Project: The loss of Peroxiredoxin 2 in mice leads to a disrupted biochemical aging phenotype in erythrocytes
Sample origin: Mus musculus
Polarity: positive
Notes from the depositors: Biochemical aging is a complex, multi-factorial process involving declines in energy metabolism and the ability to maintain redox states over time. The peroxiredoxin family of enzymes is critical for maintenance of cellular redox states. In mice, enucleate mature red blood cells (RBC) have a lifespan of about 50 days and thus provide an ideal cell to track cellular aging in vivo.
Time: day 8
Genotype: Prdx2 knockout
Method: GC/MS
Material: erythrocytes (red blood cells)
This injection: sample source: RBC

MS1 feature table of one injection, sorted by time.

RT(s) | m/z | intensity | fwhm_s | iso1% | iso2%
306 | 85.0 | 1.2e5 | 1 | - | -
306 | 51.0 | 9.3e4 | 2 | - | -
306 | 145.2 | 7.0e4 | 2 | - | -
307 | 69.0 | 1.9e5 | 4 | - | -
307 | 216.1 | 1.1e5 | 1 | 20 | 27
307 | 78.2 | 8.2e4 | 2 | - | -
307 | 231.2 | 6.4e4 | 1 | - | -
308 | 188.7 | 6.3e4 | 1 | - | -
308 | 355.1 | 1.4e5 | 1 | - | -
308 | 206.3 | 8.4e4 | 2 | - | -
308 | 71.1 | 6.5e4 | 3 | - | -
308 | 192.2 | 2.2e5 | 4 | - | -
308 | 204.2 | 1.0e5 | 1 | - | -
308 | 56.2 | 9.4e4 | 2 | - | -
308 | 170.2 | 6.1e4 | 1 | - | -
308 | 190.2 | 1.1e5 | 2 | - | -
308 | 133.1 | 9.1e4 | 4 | - | -
308 | 131.1 | 6.7e4 | 6 | - | -
308 | 282.9 | 6.0e4 | 2 | - | -
309 | 78.1 | 7.0e4 | 2 | - | -
310 | 146.1 | 1.1e5 | 1 | - | -
310 | 66.1 | 7.8e4 | 3 | - | -
310 | 56.2 | 7.2e4 | 2 | - | -
311 | 195.2 | 8.2e4 | 2 | - | -
311 | 116.9 | 6.0e4 | 2 | - | -
312 | 115.2 | 7.1e4 | 2 | - | -
313 | 187.8 | 9.5e4 | 4 | - | -
313 | 115.6 | 7.6e4 | 2 | - | -
313 | 74.1 | 1.9e5 | 3 | - | -
313 | 193.2 | 1.1e5 | 2 | - | -
313 | 132.9 | 7.6e4 | 2 | - | -
314 | 192.1 | 2.8e5 | 2 | - | -
314 | 72.1 | 2.6e5 | 1 | - | -
314 | 242.1 | 1.9e5 | 1 | 25 | 11
314 | 100.1 | 1.7e5 | 1 | - | -
314 | 240.9 | 6.5e4 | 1 | - | -
314 | 99.8 | 1.1e5 | 2 | - | -
314 | 131.1 | 8.2e4 | 2 | - | -
314 | 100.4 | 8.2e4 | 2 | - | -
314 | 78.1 | 6.5e4 | 4 | - | -
315 | 267.0 | 7.3e4 | 1 | 30 | -
315 | 120.1 | 1.1e5 | 2 | - | -
315 | 280.9 | 8.9e4 | 7 | - | -
315 | 58.2 | 6.2e4 | 1 | - | -
315 | 117.1 | 1.0e5 | 1 | - | -
315 | 145.8 | 6.4e4 | 3 | - | -
316 | 206.1 | 1.2e5 | 1 | - | -
316 | 119.8 | 9.6e4 | 2 | - | -
317 | 170.1 | 6.1e4 | 3 | - | -
317 | 190.2 | 6.2e4 | 3 | - | -
317 | 146.3 | 1.3e5 | 1 | - | -
317 | 179.0 | 7.4e4 | 1 | - | -
317 | 206.4 | 8.4e4 | 3 | - | -
317 | 151.1 | 7.4e4 | 2 | - | -
318 | 190.9 | 9.7e4 | 2 | - | -
318 | 82.1 | 7.3e4 | 1 | - | -
318 | 84.2 | 2.5e5 | 2 | - | -
319 | 196.2 | 1.1e5 | 1 | 19 | -
319 | 83.5 | 9.6e4 | 2 | - | -
319 | 86.1 | 7.0e4 | 2 | - | -
319 | 265.0 | 6.3e4 | 1 | - | -
319 | 68.4 | 8.7e4 | 3 | - | -
319 | 120.0 | 8.7e4 | 6 | - | -
319 | 188.2 | 2.4e5 | 1 | 19 | -
319 | 133.2 | 1.1e5 | 2 | - | -
319 | 117.1 | 9.8e4 | 2 | - | -
320 | 105.1 | 2.7e5 | 1 | - | -
320 | 149.2 | 2.5e5 | 1 | - | -
320 | 78.1 | 2.3e5 | 1 | - | -
320 | 90.2 | 2.3e5 | 2 | - | -
320 | 51.1 | 2.2e5 | 1 | - | -
320 | 89.2 | 1.4e5 | 1 | - | -
320 | 79.2 | 1.2e5 | 2 | - | -
320 | 103.1 | 1.2e5 | 1 | - | -
320 | 59.1 | 1.0e5 | 2 | - | -
320 | 115.1 | 1.0e5 | 1 | - | -
320 | 114.2 | 9.8e4 | 1 | - | -
320 | 104.0 | 9.0e4 | 1 | - | -
320 | 119.1 | 8.8e4 | 2 | - | -
320 | 131.1 | 8.7e4 | 2 | - | -
320 | 63.0 | 8.6e4 | 1 | - | -
320 | 132.0 | 6.4e4 | 1 | - | -
320 | 216.2 | 6.3e4 | 1 | - | -
320 | 70.1 | 1.4e5 | 1 | - | -
320 | 55.1 | 1.3e5 | 1 | - | -
320 | 76.0 | 1.2e5 | 2 | - | -
320 | 56.2 | 9.6e4 | 1 | - | -
320 | 57.0 | 9.1e4 | 2 | - | -
320 | 132.9 | 8.9e4 | 3 | - | -
320 | 102.0 | 7.2e4 | 1 | - | -
320 | 145.8 | 6.7e4 | 2 | - | -
320 | 199.3 | 6.4e4 | 2 | - | -
320 | 71.2 | 6.2e4 | 2 | - | -
320 | 79.0 | 8.2e4 | 2 | - | -
320 | 66.1 | 8.1e4 | 4 | - | -
321 | 96.1 | 7.8e4 | 2 | - | -
321 | 206.1 | 1.1e5 | 2 | - | -
323 | 146.5 | 1.1e5 | 3 | - | -
323 | 202.2 | 7.4e4 | 1 | - | -
323 | 188.2 | 2.4e5 | 1 | - | -
323 | 144.2 | 1.8e5 | 1 | - | -
324 | 211.1 | 6.0e4 | 2 | - | -
325 | 205.8 | 9.2e4 | 2 | - | -
325 | 103.1 | 8.0e4 | 2 | - | -
325 | 86.1 | 7.9e4 | 2 | - | -
325 | 132.1 | 6.2e4 | 1 | - | -
326 | 168.0 | 2.1e5 | 1 | 22 | -
326 | 220.1 | 2.0e5 | 1 | - | -
326 | 247.3 | 1.9e5 | 1 | - | -
326 | 131.1 | 1.7e5 | 1 | - | -
326 | 192.1 | 1.6e5 | 2 | - | -
326 | 76.1 | 1.5e5 | 1 | - | -
326 | 116.1 | 1.5e5 | 1 | - | -
326 | 100.1 | 1.5e5 | 1 | - | -
326 | 146.1 | 1.4e5 | 1 | - | -
326 | 155.0 | 1.3e5 | 1 | 11 | 28
326 | 252.2 | 1.1e5 | 2 | - | -
326 | 224.1 | 1.1e5 | 1 | - | -
326 | 261.3 | 9.8e4 | 1 | 28 | -
326 | 145.1 | 9.6e4 | 1 | - | -
326 | 115.0 | 8.6e4 | 1 | - | -
326 | 245.0 | 8.3e4 | 2 | - | -
326 | 119.1 | 7.2e4 | 1 | - | -
326 | 160.0 | 7.0e4 | 1 | - | -
326 | 298.1 | 7.0e4 | 2 | 28 | -
326 | 101.1 | 6.1e4 | 1 | - | -
326 | 191.0 | 2.7e5 | 1 | - | -
326 | 205.2 | 2.3e5 | 2 | - | -
326 | 232.1 | 2.0e5 | 1 | 17 | 9
326 | 144.0 | 1.7e5 | 1 | - | -
326 | 59.1 | 1.6e5 | 1 | - | -
326 | 133.0 | 1.4e5 | 2 | - | -
326 | 189.1 | 1.4e5 | 1 | - | -
326 | 159.2 | 1.3e5 | 1 | - | -
326 | 204.2 | 1.1e5 | 1 | - | -
326 | 102.0 | 1.1e5 | 2 | - | -
326 | 193.1 | 1.1e5 | 2 | 20 | -
326 | 174.1 | 1.0e5 | 1 | - | -
326 | 189.9 | 8.6e4 | 2 | - | -
326 | 130.4 | 8.3e4 | 2 | - | -
326 | 340.2 | 8.0e4 | 1 | - | -
326 | 177.0 | 6.7e4 | 1 | - | -
326 | 219.4 | 1.1e5 | 1 | - | -
326 | 190.2 | 7.6e4 | 2 | - | -
326 | 135.2 | 7.4e4 | 1 | - | -
326 | 143.0 | 7.3e4 | 2 | - | -
326 | 117.1 | 6.4e4 | 3 | - | -
326 | 267.3 | 7.2e4 | 2 | - | -
326 | 85.2 | 6.8e4 | 1 | - | -
326 | 281.4 | 7.1e4 | 1 | - | -
327 | 266.9 | 7.9e4 | 1 | 21 | -
327 | 56.1 | 2.6e5 | 2 | - | -
327 | 125.1 | 7.0e4 | 2 | - | -
327 | 84.2 | 2.0e5 | 2 | - | -
327 | 98.1 | 9.0e4 | 2 | - | -
327 | 112.2 | 8.2e4 | 2 | - | -
327 | 68.4 | 6.1e4 | 3 | - | -
328 | 70.1 | 2.0e5 | 3 | - | -
328 | 72.0 | 2.0e5 | 3 | - | -
328 | 99.1 | 1.6e5 | 3 | - | -
328 | 55.1 | 8.3e4 | 2 | - | -
328 | 86.1 | 1.9e5 | 1 | - | -
328 | 58.2 | 2.5e5 | 2 | - | -
328 | 57.2 | 9.3e4 | 2 | - | -
328 | 100.0 | 9.1e4 | 2 | - | -
328 | 127.1 | 6.4e4 | 2 | - | -
329 | 188.2 | 1.3e5 | 2 | - | -
329 | 120.1 | 7.3e4 | 3 | - | -
329 | 209.1 | 7.8e4 | 4 | - | -
329 | 281.1 | 1.8e5 | 2 | - | -
329 | 211.0 | 8.2e4 | 1 | - | -
329 | 282.2 | 6.1e4 | 2 | - | -
330 | 131.1 | 1.0e5 | 1 | - | -
332 | 144.1 | 8.4e4 | 1 | - | -
332 | 114.0 | 6.2e4 | 1 | - | -
332 | 84.1 | 1.8e5 | 2 | - | -
332 | 102.2 | 6.4e4 | 2 | - | -
333 | 191.3 | 8.6e4 | 2 | - | -
333 | 205.5 | 6.8e4 | 4 | - | -
333 | 211.1 | 6.1e4 | 2 | - | -
333 | 392.3 | 1.4e5 | 2 | - | -
333 | 393.0 | 6.2e4 | 1 | - | -
334 | 220.3 | 2.3e5 | 2 | - | -
334 | 204.3 | 6.3e4 | 1 | - | -
334 | 336.1 | 2.2e5 | 1 | - | -
334 | 133.1 | 1.3e5 | 2 | - | -
334 | 189.0 | 1.3e5 | 1 | - | -
334 | 190.0 | 1.2e5 | 2 | - | -
334 | 131.1 | 1.1e5 | 2 | - | -
334 | 251.4 | 9.4e4 | 1 | - | -
334 | 68.6 | 8.8e4 | 2 | - | -
334 | 246.8 | 8.4e4 | 1 | - | -
334 | 338.3 | 7.2e4 | 1 | - | -
334 | 86.5 | 6.2e4 | 1 | - | -
334 | 191.1 | 2.5e5 | 1 | - | -
334 | 206.2 | 2.1e5 | 2 | - | -
334 | 148.1 | 1.8e5 | 2 | - | -
334 | 216.2 | 1.5e5 | 1 | - | -
334 | 193.1 | 1.4e5 | 1 | - | -
334 | 59.1 | 1.4e5 | 1 | - | -
